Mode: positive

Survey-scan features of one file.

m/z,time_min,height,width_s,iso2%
174.955,10.92,2.7e1,9,-
114.958,10.93,3.2e1,15,-
119.958,10.93,2.6e1,30,-
135.971,10.93,2.5e1,16,-
479.292,10.94,3.3e1,11,-
456.671,10.96,4.4e1,14,-
141.954,10.96,2.9e1,5,-
398.386,10.97,2.9e1,6,-
141.959,10.98,3.0e1,6,-
100.957,10.99,4.3e1,15,-
284.907,10.99,2.5e1,11,-
186.983,11.03,6.5e1,5,-
457.174,11.03,2.8e1,23,-
397.380,11.04,9.1e1,8,-
184.925,11.04,2.4e1,4,-
479.300,11.04,2.4e1,7,-
140.993,11.06,8.7e1,17,-
140.952,11.06,5.1e1,11,-
391.278,11.06,3.8e1,5,-
108.515,11.07,3.9e1,17,-
398.379,11.07,3.2e1,10,-
106.909,11.07,2.8e1,9,-
141.984,11.08,3.5e1,14,-
113.014,11.09,4.2e1,4,-
106.907,11.09,2.9e1,15,-
178.988,11.09,3.0e1,8,-
284.908,11.12,2.6e1,8,-
133.976,11.14,5.7e1,9,-
137.964,11.14,4.9e1,36,-
102.126,11.14,2.6e1,5,-
141.982,11.15,4.1e1,5,-
158.955,11.15,2.6e1,5,-
243.882,11.16,1.0e2,41,-
186.980,11.16,6.7e1,25,-
174.956,11.16,2.5e1,3,-
313.901,11.17,2.9e1,10,-
149.932,11.18,9.1e1,79,-
100.958,11.18,4.4e1,20,-
114.958,11.19,3.7e1,27,-
456.678,11.19,2.9e1,6,-
